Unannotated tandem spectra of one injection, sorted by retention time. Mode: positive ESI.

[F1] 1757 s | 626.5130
149.048 / 391
167.034 / 241
221.061 / 748
222.077 / 456
225.052 / 810
225.956 / 553
239.096 / 999
240.117 / 706
295.153 / 530
296.102 / 408
298.936 / 304
300.031 / 251
327.357 / 340
328.350 / 319
337.213 / 254
338.345 / 280
339.314 / 330
590.598 / 875

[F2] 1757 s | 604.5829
243.290 / 22
298.949 / 45
299.375 / 908
345.332 / 999
569.570 / 763
604.585 / 20

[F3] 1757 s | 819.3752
184.083 / 253
185.023 / 28
342.382 / 999
802.400 / 185

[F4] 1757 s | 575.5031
66.940 / 504
69.081 / 349
81.088 / 999
83.045 / 545
85.042 / 475
93.074 / 196
107.054 / 197
109.123 / 726
121.069 / 364
123.055 / 489
137.070 / 261
149.191 / 197
151.136 / 160
239.210 / 309
245.136 / 194
263.056 / 161
265.168 / 161
313.206 / 415

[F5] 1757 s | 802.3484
86.036 / 28
183.992 / 605
185.047 / 73
342.401 / 483
343.365 / 999

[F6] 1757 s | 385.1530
73.020 / 210
91.017 / 250
149.097 / 262
167.008 / 300
221.002 / 352
223.092 / 373
225.051 / 867
226.152 / 407
227.088 / 999
229.010 / 94
238.995 / 397
239.905 / 160
241.042 / 398
297.066 / 145
299.142 / 133
301.143 / 180
331.308 / 166
358.782 / 210

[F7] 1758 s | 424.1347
71.045 / 133
81.048 / 155
85.077 / 62
88.965 / 100
99.056 / 999
123.133 / 137
133.022 / 75
155.997 / 73
201.871 / 217
202.245 / 81
239.126 / 70
351.726 / 73
352.202 / 83
353.746 / 350
355.288 / 66
368.249 / 93
378.161 / 90
381.230 / 88

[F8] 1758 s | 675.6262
88.019 / 615
89.030 / 126
184.128 / 999
185.055 / 101
356.823 / 105
384.742 / 247
398.851 / 25
399.781 / 92
400.783 / 61
426.713 / 156
427.058 / 152
441.987 / 27
468.846 / 275
484.021 / 92
510.983 / 231
525.837 / 171
553.016 / 364
585.029 / 43

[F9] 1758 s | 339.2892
54.905 / 311
56.970 / 999
68.996 / 842
69.944 / 322
80.999 / 310
83.119 / 950
85.117 / 339
95.073 / 433
96.076 / 372
97.017 / 535
165.027 / 335
210.082 / 450
213.193 / 386
221.193 / 399
227.122 / 424
249.198 / 460
283.315 / 349
322.245 / 348

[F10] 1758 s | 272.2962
54.936 / 230
67.053 / 308
69.039 / 290
81.063 / 390
83.040 / 356
95.049 / 398
97.096 / 427
99.079 / 232
106.991 / 231
109.048 / 248
111.008 / 303
121.102 / 372
123.061 / 232
145.094 / 277
163.046 / 238
174.989 / 275
197.142 / 224
255.159 / 999

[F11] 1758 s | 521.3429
66.949 / 41
80.999 / 58
83.085 / 43
84.944 / 56
95.095 / 108
96.962 / 66
102.126 / 124
104.127 / 599
105.108 / 125
123.118 / 57
184.010 / 999
184.838 / 118
185.159 / 155
258.127 / 43
265.219 / 111
301.118 / 41
485.352 / 50
503.375 / 212

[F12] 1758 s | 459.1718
72.932 / 276
148.965 / 621
150.038 / 256
159.109 / 897
167.027 / 429
167.965 / 236
221.118 / 402
222.025 / 501
224.867 / 185
225.233 / 274
225.964 / 346
238.946 / 187
240.106 / 403
281.051 / 168
299.038 / 253
299.892 / 282
300.241 / 190
383.301 / 999

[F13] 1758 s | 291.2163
57.012 / 555
59.034 / 239
69.019 / 162
81.114 / 145
83.112 / 140
85.104 / 190
104.940 / 234
109.086 / 228
121.046 / 999
123.147 / 201
137.181 / 207
163.075 / 146
196.966 / 283
202.991 / 188
245.285 / 139
249.159 / 143
255.040 / 126
273.174 / 324

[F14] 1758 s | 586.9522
95.028 / 207
225.203 / 169
271.274 / 168
299.328 / 999
345.422 / 731
354.953 / 207
355.986 / 440
370.407 / 224
370.785 / 259
386.826 / 334
397.757 / 574
412.805 / 188
429.974 / 139
438.721 / 143
439.965 / 240
471.827 / 269
513.949 / 217
569.515 / 554

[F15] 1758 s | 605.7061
243.735 / 72
254.746 / 66
272.747 / 153
299.316 / 836
299.874 / 864
345.695 / 94
346.200 / 566
346.674 / 977
570.463 / 999
570.983 / 429

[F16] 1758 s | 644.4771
81.048 / 122
95.047 / 178
109.100 / 117
159.087 / 179
263.209 / 398
289.026 / 164
300.255 / 155
339.291 / 589
345.333 / 135
347.275 / 999
363.313 / 283
365.213 / 161
374.013 / 256
374.369 / 107
545.101 / 160
553.531 / 145
571.620 / 137
627.515 / 623

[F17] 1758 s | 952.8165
184.083 / 217
260.218 / 174
262.081 / 290
263.315 / 174
264.207 / 999
308.110 / 385
349.885 / 143
353.133 / 145
364.258 / 233
365.181 / 706
496.274 / 160
506.204 / 154
524.483 / 157
610.500 / 465
610.835 / 235
611.483 / 220
628.606 / 222
904.300 / 164

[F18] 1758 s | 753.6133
86.073 / 41
184.030 / 999
185.034 / 297
186.081 / 115
363.281 / 95
364.253 / 107
392.339 / 35
393.368 / 36
570.576 / 80

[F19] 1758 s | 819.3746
86.076 / 55
184.095 / 999
185.002 / 31
342.263 / 243
343.342 / 587
343.886 / 25
637.534 / 31
761.502 / 62
803.393 / 175

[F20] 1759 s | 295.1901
57.018 / 90
73.044 / 207
91.083 / 227
221.230 / 22
225.082 / 999
226.965 / 157
249.177 / 29
277.207 / 23

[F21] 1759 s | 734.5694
74.010 / 42
86.038 / 41
184.056 / 999
185.065 / 270
185.997 / 120
495.228 / 116
551.258 / 170
607.416 / 155
612.776 / 24
663.422 / 106

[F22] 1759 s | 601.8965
67.047 / 720
69.094 / 372
81.029 / 999
83.003 / 538
95.109 / 903
109.147 / 643
121.026 / 351
263.226 / 414
265.246 / 289
383.774 / 638
399.129 / 381
411.977 / 413
425.800 / 344
426.826 / 741
427.213 / 359
454.003 / 436
468.768 / 310
495.972 / 592

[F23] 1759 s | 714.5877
146.873 / 296
184.065 / 999
185.145 / 157
339.308 / 491
427.839 / 145
441.460 / 113
442.397 / 374
443.414 / 254
511.714 / 145
512.030 / 112
551.504 / 127
552.594 / 274
553.558 / 645
570.626 / 188
575.583 / 615
579.970 / 108
592.628 / 512
606.898 / 104

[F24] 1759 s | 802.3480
86.100 / 125
146.910 / 138
183.979 / 999
185.056 / 207
186.010 / 52
313.338 / 35
342.287 / 136
343.330 / 572
344.301 / 629
489.210 / 27
495.218 / 66
551.401 / 108
599.594 / 78
607.494 / 93
621.534 / 770
622.091 / 33
663.601 / 55
745.534 / 268

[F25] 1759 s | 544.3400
81.072 / 44
86.005 / 36
104.087 / 550
184.134 / 999
187.022 / 31
201.161 / 24
202.194 / 44
284.233 / 26
284.857 / 38
285.288 / 47
325.935 / 35
355.321 / 123
485.171 / 186
488.407 / 31
490.796 / 43
526.254 / 26
526.614 / 32
527.578 / 24

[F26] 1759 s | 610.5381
109.076 / 42
299.256 / 197
300.271 / 453
301.249 / 455
302.321 / 229
346.430 / 129
347.339 / 411
348.342 / 554
349.345 / 329
439.213 / 51
440.258 / 139
495.293 / 150
496.285 / 465
552.373 / 198
571.497 / 64
572.572 / 69
573.609 / 999
608.570 / 386

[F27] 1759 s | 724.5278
81.096 / 25
95.099 / 21
147.012 / 65
184.144 / 84
203.185 / 28
280.307 / 25
361.111 / 20
362.184 / 60
364.198 / 40
542.511 / 999
601.668 / 174
654.283 / 34
666.552 / 747

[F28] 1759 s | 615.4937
142.042 / 195
250.232 / 372
262.309 / 229
263.913 / 143
264.311 / 336
356.678 / 580
357.118 / 191
384.754 / 543
385.114 / 352
399.414 / 121
399.742 / 272
426.841 / 999
441.708 / 274
442.091 / 145
468.870 / 472
510.947 / 473
525.714 / 209
553.080 / 395

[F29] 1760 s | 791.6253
86.059 / 74
124.928 / 27
184.096 / 999
185.095 / 353
186.118 / 204
262.255 / 22
264.284 / 202
265.276 / 138
282.170 / 21
314.338 / 320
608.493 / 28
629.757 / 26
650.609 / 21
732.627 / 108
774.402 / 71

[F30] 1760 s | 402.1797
99.054 / 999
100.057 / 361
148.977 / 82
167.087 / 54
171.090 / 75
185.102 / 49
220.997 / 102
222.097 / 131
224.978 / 216
226.050 / 253
227.922 / 58
239.000 / 86
239.980 / 173
295.118 / 84
296.082 / 290
299.138 / 49
299.932 / 101
314.256 / 128

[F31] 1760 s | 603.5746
67.086 / 138
69.024 / 113
70.952 / 140
81.058 / 348
83.037 / 134
95.094 / 383
97.068 / 165
109.095 / 203
123.166 / 113
135.013 / 105
262.231 / 999
263.277 / 882
265.289 / 139
281.328 / 148
299.342 / 580
344.278 / 637
568.580 / 566
585.582 / 119

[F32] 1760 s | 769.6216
86.058 / 38
184.070 / 999
185.075 / 168
342.378 / 20
610.717 / 170
628.604 / 195
645.531 / 27
710.558 / 26

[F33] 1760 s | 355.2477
57.030 / 149
72.977 / 707
83.046 / 41
85.034 / 42
91.101 / 704
95.074 / 72
111.044 / 38
123.096 / 59
133.073 / 42
147.115 / 56
179.122 / 38
221.244 / 54
249.114 / 144
267.124 / 152
268.830 / 99
269.171 / 69
277.201 / 64
284.994 / 999

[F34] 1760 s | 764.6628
86.020 / 30
102.072 / 36
184.021 / 404
185.138 / 150
186.091 / 100
236.151 / 21
250.238 / 101
262.226 / 999
264.304 / 89
280.293 / 97
572.579 / 23
584.631 / 96
586.661 / 79
602.691 / 61
623.546 / 33
705.461 / 23

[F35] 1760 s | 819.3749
86.002 / 171
124.966 / 22
146.929 / 90
184.038 / 999
185.140 / 168
342.106 / 36
342.412 / 64
343.279 / 280
344.391 / 295
598.638 / 36
616.539 / 78
638.678 / 838
639.429 / 46
762.640 / 725
763.279 / 38
804.316 / 73
804.684 / 69

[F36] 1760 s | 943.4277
88.063 / 155
123.106 / 71
142.042 / 999
183.794 / 68
213.090 / 48
301.670 / 108
319.056 / 74
324.375 / 50
330.285 / 83
422.925 / 65
498.770 / 61
505.168 / 87
527.365 / 90
528.345 / 158
675.241 / 190
725.538 / 51
763.505 / 74
777.906 / 58

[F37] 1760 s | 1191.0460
123.053 / 48
299.342 / 172
500.024 / 36
572.085 / 82
603.426 / 316
604.412 / 41
607.663 / 56
610.712 / 999
625.645 / 42
634.895 / 76
653.600 / 52
665.683 / 64
669.282 / 47
820.824 / 46
832.653 / 50
866.113 / 56
990.416 / 62
1129.060 / 35

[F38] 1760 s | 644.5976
85.095 / 24
95.026 / 35
133.074 / 38
177.132 / 23
250.179 / 110
262.206 / 999
264.273 / 36
280.269 / 205
299.213 / 28
608.490 / 68
608.819 / 34
626.459 / 55
626.808 / 77

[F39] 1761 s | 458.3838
56.977 / 92
71.084 / 149
88.046 / 69
88.908 / 84
102.091 / 86
109.040 / 140
127.090 / 908
133.172 / 91
153.038 / 159
181.054 / 506
185.134 / 130
199.005 / 178
203.055 / 599
247.096 / 87
308.363 / 999
402.161 / 203
440.307 / 97
441.308 / 90

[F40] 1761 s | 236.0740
55.953 / 215
56.934 / 618
57.958 / 203
58.982 / 67
77.043 / 121
93.080 / 70
95.005 / 610
104.110 / 252
105.007 / 142
132.903 / 73
134.944 / 142
140.939 / 666
158.959 / 53
175.995 / 69
179.096 / 156
180.135 / 514
218.900 / 999
219.212 / 536

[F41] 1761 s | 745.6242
86.055 / 31
184.057 / 999
185.036 / 118
604.652 / 119
621.536 / 65
745.625 / 79

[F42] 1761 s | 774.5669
86.056 / 34
146.944 / 21
184.116 / 895
185.003 / 105
186.061 / 25
314.323 / 999
591.625 / 34
650.605 / 60

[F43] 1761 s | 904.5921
86.066 / 108
184.106 / 999
185.004 / 55
286.077 / 45
294.302 / 51
305.779 / 147
306.256 / 69
341.292 / 165
401.967 / 38
502.428 / 44
507.338 / 38
550.655 / 48
605.226 / 80
627.684 / 411
716.641 / 56
836.516 / 107
858.816 / 71
886.784 / 40

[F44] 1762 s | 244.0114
54.979 / 717
56.983 / 41
58.025 / 50
72.999 / 220
82.978 / 999
84.970 / 51
112.088 / 61
117.031 / 32
130.049 / 37
141.076 / 30
157.955 / 59
159.900 / 167
162.046 / 31
163.098 / 31
170.135 / 36
188.071 / 39
198.007 / 29
215.984 / 92

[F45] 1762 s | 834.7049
86.081 / 74
125.002 / 20
146.967 / 32
184.062 / 999
185.074 / 46
186.063 / 24
629.588 / 21
650.620 / 21
651.608 / 230
775.662 / 116

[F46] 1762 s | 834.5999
86.094 / 73
124.970 / 21
146.931 / 41
184.100 / 999
184.981 / 42
186.080 / 27
629.654 / 25
650.678 / 22
651.646 / 254
775.608 / 112

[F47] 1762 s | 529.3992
86.057 / 53
102.125 / 43
104.104 / 735
184.082 / 999
346.315 / 20
473.387 / 31
511.388 / 169

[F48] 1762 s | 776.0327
184.100 / 423
315.236 / 179
316.251 / 271
356.784 / 251
384.822 / 348
426.763 / 345
441.777 / 236
468.901 / 426
483.926 / 369
510.940 / 999
514.877 / 438
526.966 / 158
542.901 / 521
552.963 / 164
578.969 / 445
591.917 / 164
606.010 / 372
716.044 / 487

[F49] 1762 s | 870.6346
81.017 / 35
86.049 / 139
95.077 / 39
146.928 / 301
184.075 / 53
361.344 / 30
665.643 / 52
687.609 / 504
811.648 / 999

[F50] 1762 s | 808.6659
86.116 / 59
146.953 / 56
184.062 / 999
185.025 / 105
604.573 / 36
626.635 / 138
750.615 / 87

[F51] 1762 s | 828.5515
86.071 / 89
146.897 / 71
184.028 / 999
185.016 / 76
186.008 / 23
513.146 / 23
623.433 / 35
645.459 / 496
645.965 / 26
769.555 / 198

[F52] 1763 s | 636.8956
81.036 / 89
83.038 / 63
97.055 / 43
109.076 / 64
121.140 / 43
245.153 / 61
247.185 / 44
263.243 / 69
265.255 / 40
313.299 / 89
337.292 / 747
339.326 / 999
400.761 / 57
428.918 / 71
470.809 / 79
484.844 / 51
499.744 / 41
601.569 / 545

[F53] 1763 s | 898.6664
81.037 / 83
82.933 / 46
85.032 / 35
97.122 / 60
109.051 / 27
124.970 / 55
146.950 / 211
184.067 / 696
283.820 / 42
312.847 / 28
490.387 / 26
502.218 / 37
647.559 / 41
693.775 / 254
715.657 / 689
838.727 / 29
839.666 / 999
840.315 / 56

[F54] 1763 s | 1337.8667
126.115 / 333
126.972 / 176
147.007 / 173
205.152 / 175
262.318 / 815
263.072 / 153
264.170 / 999
265.326 / 375
281.249 / 163
282.317 / 255
550.533 / 150
600.652 / 204
608.019 / 169
613.532 / 251
630.889 / 122
631.846 / 412
775.757 / 139
920.073 / 243

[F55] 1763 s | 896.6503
80.997 / 38
86.089 / 192
93.104 / 24
94.886 / 26
97.017 / 36
146.881 / 246
184.007 / 108
201.240 / 30
441.486 / 25
628.730 / 31
636.764 / 35
645.121 / 33
691.669 / 86
713.672 / 546
751.481 / 33
752.673 / 62
811.593 / 94
837.622 / 999

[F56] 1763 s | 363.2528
56.992 / 349
68.973 / 24
71.082 / 22
81.013 / 36
94.997 / 35
109.095 / 23
121.072 / 25
123.092 / 31
133.091 / 26
135.043 / 39
143.030 / 28
147.113 / 30
148.963 / 999
195.103 / 32
202.061 / 38
251.051 / 152
307.077 / 61
345.221 / 30

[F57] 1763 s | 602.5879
81.042 / 51
83.119 / 27
95.075 / 68
109.128 / 39
121.009 / 26
123.139 / 22
135.141 / 28
236.210 / 25
250.241 / 80
252.274 / 36
262.205 / 999
264.254 / 271
280.294 / 180
282.297 / 63
412.707 / 64
427.811 / 30
454.801 / 33
584.623 / 87

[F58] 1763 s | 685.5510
95.091 / 17
97.074 / 28
109.054 / 21
154.898 / 15
166.925 / 25
184.061 / 105
221.054 / 17
225.131 / 39
354.892 / 34
355.861 / 15
359.007 / 27
360.065 / 62
429.049 / 21
429.973 / 30
538.417 / 19
570.591 / 594
571.265 / 23
685.545 / 999

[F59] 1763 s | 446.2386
71.029 / 60
73.038 / 237
91.015 / 239
99.023 / 913
149.047 / 151
149.953 / 73
167.032 / 105
167.987 / 105
185.035 / 80
203.173 / 258
204.114 / 302
205.045 / 150
223.068 / 72
342.024 / 156
357.337 / 67
358.952 / 306
359.432 / 95
360.007 / 999

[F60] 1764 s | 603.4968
66.973 / 471
68.960 / 236
71.058 / 273
81.046 / 738
83.032 / 346
85.090 / 270
95.122 / 759
97.104 / 456
111.087 / 255
121.055 / 174
123.061 / 248
262.246 / 873
263.192 / 999
264.122 / 426
265.184 / 405
281.159 / 186
344.309 / 196
585.646 / 278

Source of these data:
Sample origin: Homo sapiens
Mass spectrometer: Orbitrap Eclipse
Method: MS/MS in quadrupole linear ion trap
Material: plasma (NIST SRM 1950 reference material)
Study: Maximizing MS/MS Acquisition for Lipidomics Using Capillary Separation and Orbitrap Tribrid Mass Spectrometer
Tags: lipidomics, nanoLC, tribrid instrument
Repository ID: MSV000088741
